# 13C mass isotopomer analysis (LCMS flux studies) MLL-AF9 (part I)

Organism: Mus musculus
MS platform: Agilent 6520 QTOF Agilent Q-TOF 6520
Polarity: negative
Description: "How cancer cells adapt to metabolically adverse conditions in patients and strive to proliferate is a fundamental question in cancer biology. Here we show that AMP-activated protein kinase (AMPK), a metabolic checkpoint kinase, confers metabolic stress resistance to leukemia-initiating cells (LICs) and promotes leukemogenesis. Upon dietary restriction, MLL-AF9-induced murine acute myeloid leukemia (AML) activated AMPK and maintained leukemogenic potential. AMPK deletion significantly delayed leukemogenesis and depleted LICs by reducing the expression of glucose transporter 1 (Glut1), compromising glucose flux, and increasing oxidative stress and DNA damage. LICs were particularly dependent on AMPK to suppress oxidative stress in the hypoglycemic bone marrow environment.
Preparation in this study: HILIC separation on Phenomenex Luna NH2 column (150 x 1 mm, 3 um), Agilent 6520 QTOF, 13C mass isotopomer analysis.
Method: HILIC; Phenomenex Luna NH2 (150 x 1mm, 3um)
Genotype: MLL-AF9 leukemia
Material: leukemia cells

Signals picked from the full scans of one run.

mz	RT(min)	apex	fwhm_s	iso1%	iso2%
216.097	10.49	1.3e3	24	-	-
714.507	10.51	5.8e3	199	-	-
329.093	10.51	2.5e3	77	-	-
271.099	10.51	1.6e3	19	-	-
391.287	10.51	1.4e3	148	-	-
210.995	10.51	1.3e3	11	-	-
316.980	10.53	1.6e3	46	-	-
389.121	10.53	1.5e3	53	-	-
466.142	10.53	1.5e3	28	-	-
177.032	10.54	1.4e3	15	-	-
445.225	10.54	1.3e3	18	-	-
306.075	10.54	1.2e3	49	-	-
598.522	10.54	1.2e3	21	57	-
285.101	10.56	1.8e3	8	-	-
242.084	10.56	1.6e3	11	-	-
393.280	10.56	1.5e3	10	-	-
137.035	10.58	1.8e3	55	-	-
143.102	10.58	1.7e3	12	-	-
760.512	10.59	5.2e3	165	-	-
321.129	10.59	2.4e3	20	-	-
326.035	10.59	2.0e3	52	-	-
434.119	10.59	1.6e3	28	-	-
317.099	10.59	1.5e3	10	-	-
276.048	10.59	1.5e3	32	-	-
313.907	10.61	1.4e3	39	-	-
821.572	10.61	1.3e3	8	-	-
432.119	10.63	3.8e3	27	-	-
761.518	10.64	2.7e3	92	-	-
208.028	10.64	1.5e3	45	-	-
205.080	10.66	2.9e3	24	-	-
388.132	10.66	2.4e3	72	-	-
242.080	10.66	1.6e3	29	-	-
317.095	10.66	1.5e3	24	-	-
248.046	10.68	1.7e3	14	-	-
175.047	10.69	4.1e3	11	-	-
267.097	10.69	3.7e3	37	-	-
259.920	10.69	2.7e3	41	-	-
308.123	10.69	1.4e3	20	-	-
766.547	10.69	1.3e3	21	-	-
401.047	10.71	1.4e3	24	-	-
236.077	10.73	2.2e3	22	-	-
216.102	10.73	1.4e3	10	-	-
822.574	10.74	1.6e3	9	-	-
248.044	10.76	1.7e3	63	-	-
308.120	10.76	1.3e3	6	-	-
256.087	10.78	2.3e3	8	-	-
311.910	10.78	1.5e3	46	-	-
205.083	10.78	1.3e3	9	-	-
307.113	10.79	4.2e3	31	-	-
261.056	10.79	2.0e3	105	-	-
347.087	10.79	1.5e3	14	-	-
372.134	10.79	1.3e3	21	-	-
214.913	10.81	1.9e3	19	-	-
356.991	10.81	1.3e3	47	-	-
336.897	10.83	2.9e3	66	-	-
584.527	10.84	1.8e3	46	-	-
210.932	10.86	4.0e3	80	-	-
175.042	10.88	4.4e3	183	18	-
822.561	10.88	1.3e3	11	-	-
288.906	10.89	2.6e3	9	-	-
330.079	10.91	1.8e3	32	-	-
776.902	10.93	1.9e3	10	-	-
316.062	10.94	1.3e3	27	-	-
465.148	10.96	2.2e3	30	-	-
515.148	10.98	1.3e3	17	-	-
836.522	11.01	2.8e3	64	56	71
775.902	11.01	2.2e3	28	101	-
235.180	11.01	1.3e3	105	-	-
246.045	11.06	1.7e3	6	-	-
757.915	11.06	1.4e3	26	99	-
877.445	11.08	1.3e3	30	-	-
393.274	11.09	1.3e3	25	-	-
271.098	11.11	1.4e3	48	-	-
116.972	11.13	2.9e3	47	-	-
330.084	11.13	1.4e3	10	-	-
303.000	11.13	1.2e3	16	-	-
246.049	11.14	1.6e3	16	-	-
210.841	11.16	1.6e3	36	-	-
272.794	11.16	1.3e3	38	-	-
152.882	11.19	2.5e3	48	-	-
329.920	11.19	1.6e3	35	-	-
150.885	11.21	2.8e3	40	-	-
268.800	11.23	5.5e3	44	-	-
94.924	11.23	3.0e3	47	-	-
195.048	11.23	2.5e3	19	-	-
270.796	11.24	3.8e3	41	-	-
266.803	11.24	3.7e3	40	-	-
904.272	11.28	1.9e3	17	49	52
118.969	11.28	1.3e3	30	-	-
92.928	11.31	4.4e3	44	-	-
326.759	11.31	1.6e3	30	-	-
438.215	11.33	1.5e3	13	34	-
270.799	11.36	3.8e3	9	-	-
142.020	11.36	1.6e3	40	-	-
119.035	11.38	2.3e3	87	-	-
705.989	11.38	1.2e3	5	-	-
334.125	11.39	4.8e3	11	-	-
406.157	11.41	1.2e3	49	-	-
285.100	11.43	1.4e3	20	-	-
329.920	11.48	1.6e3	9	-	-
